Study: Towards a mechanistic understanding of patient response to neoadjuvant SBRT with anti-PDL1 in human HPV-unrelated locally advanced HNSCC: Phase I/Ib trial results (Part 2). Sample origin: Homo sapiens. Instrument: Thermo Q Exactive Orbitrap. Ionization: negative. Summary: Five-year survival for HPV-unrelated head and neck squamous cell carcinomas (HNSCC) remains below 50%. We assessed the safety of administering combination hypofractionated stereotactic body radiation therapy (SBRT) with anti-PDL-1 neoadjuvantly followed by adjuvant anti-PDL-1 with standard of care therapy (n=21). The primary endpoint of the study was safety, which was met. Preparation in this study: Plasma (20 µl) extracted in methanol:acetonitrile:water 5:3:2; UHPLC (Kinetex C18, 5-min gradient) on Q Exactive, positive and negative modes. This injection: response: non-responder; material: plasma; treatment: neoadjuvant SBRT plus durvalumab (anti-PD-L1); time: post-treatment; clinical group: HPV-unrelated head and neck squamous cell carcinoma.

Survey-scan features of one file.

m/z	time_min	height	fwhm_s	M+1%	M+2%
131.070	0.95	3.1e4	12	-	-
131.035	0.97	1.2e4	7	-	-
144.029	0.97	5.4e3	6	-	-
90.970	0.98	2.2e4	11	-	-
76.969	0.98	1.6e4	50	-	-
132.945	0.98	5.5e3	13	-	-
226.830	0.99	1.6e4	17	-	-
161.011	0.99	1.2e4	17	-	-
132.922	0.99	9.7e3	48	-	-
118.898	0.99	6.3e3	17	-	-
109.014	0.99	5.8e3	5	-	-
192.964	0.99	5.5e3	13	-	-
193.962	0.99	5.3e3	5	-	-
156.894	1.00	2.7e4	56	-	-
264.836	1.01	4.9e3	5	-	-
124.014	1.01	5.6e4	31	-	-
97.003	1.01	5.4e4	45	-	-
120.019	1.01	4.4e4	53	-	-
80.000	1.01	4.4e4	8	-	-
131.035	1.01	1.5e4	4	-	-
82.016	1.01	1.4e4	23	-	-
132.019	1.01	1.2e4	36	-	-
98.011	1.01	1.0e4	5	-	-
148.014	1.01	5.9e3	5	-	-
568.772	1.03	1.4e4	5	-	-
440.860	1.03	1.3e4	5	-	-
146.996	1.03	6.9e3	14	-	-
142.061	1.03	6.5e3	11	-	-
135.956	1.03	5.9e3	7	-	-
266.834	1.03	5.2e3	4	-	-
76.011	1.04	4.6e3	3	-	-
161.986	1.05	1.6e4	4	-	-
176.969	1.05	5.5e3	8	-	-
162.967	1.06	3.5e4	50	-	-
121.003	1.06	1.1e4	23	-	-
170.056	1.06	1.1e4	49	-	-
202.025	1.06	5.7e3	13	-	-
172.141	1.06	5.2e3	4	-	-
154.050	1.06	5.1e3	4	-	-
109.014	1.06	4.5e3	4	-	-
145.051	1.07	1.6e4	13	-	-
131.035	1.07	1.3e4	3	-	-
94.040	1.08	9.5e3	48	-	-
177.041	1.08	6.5e3	10	-	-
203.990	1.08	4.6e3	5	-	-
180.077	1.08	4.2e3	6	-	-
102.987	1.09	1.2e4	17	-	-
159.030	1.09	8.5e3	48	-	-
148.014	1.09	5.6e3	5	-	-
117.044	1.09	4.5e3	5	-	-
364.097	1.10	5.3e4	8	20	-
223.054	1.10	2.8e4	8	-	-
320.107	1.10	1.0e4	8	-	-
167.056	1.10	5.6e3	5	-	-
140.001	1.10	4.6e3	6	-	-
135.038	1.11	5.7e3	6	-	-
100.014	1.11	4.5e3	4	-	-
118.003	1.12	2.2e4	28	-	-
136.014	1.12	1.6e4	46	-	-
147.030	1.12	1.4e4	37	-	-
145.014	1.12	7.0e3	11	-	-
106.003	1.12	5.1e3	5	-	-
133.014	1.12	4.5e3	3	-	-
144.998	1.13	2.6e4	41	-	-
123.038	1.13	7.6e3	17	-	-
226.965	1.13	7.1e3	16	-	-
96.027	1.13	7.0e3	42	-	-
158.035	1.13	4.8e3	7	-	-
99.055	1.13	4.5e3	6	-	-
203.022	1.14	9.5e3	43	-	-
159.040	1.15	7.6e3	44	-	-
168.040	1.16	1.0e4	49	-	-
174.946	1.16	7.7e3	31	-	-
119.060	1.16	6.5e3	14	-	-
152.034	1.16	6.3e3	12	-	-
256.959	1.16	5.5e3	7	-	-
139.039	1.17	7.5e3	25	-	-
134.071	1.17	5.8e3	17	-	-
117.044	1.17	5.4e3	3	-	-
130.094	1.17	5.2e3	4	-	-
232.921	1.17	4.9e3	7	-	-
111.019	1.18	8.8e4	51	-	-
198.839	1.18	6.6e4	48	-	-
96.008	1.18	6.4e4	52	-	-
130.982	1.18	3.3e4	29	-	-
123.019	1.18	3.1e4	54	-	-
126.030	1.18	2.8e4	51	-	-
79.029	1.18	2.0e4	51	-	-
189.006	1.18	1.2e4	20	-	-
150.888	1.18	9.7e3	46	-	-
129.017	1.18	8.5e3	46	-	-
173.056	1.18	7.4e3	3	-	-
119.946	1.18	7.3e3	24	-	-
150.946	1.18	6.8e3	42	-	-
171.077	1.18	6.5e3	4	-	-
76.011	1.18	6.0e3	33	-	-
203.092	1.18	5.7e3	5	-	-
158.089	1.18	5.4e3	6	-	-
75.027	1.18	5.3e3	16	-	-
153.041	1.18	4.3e3	3	-	-
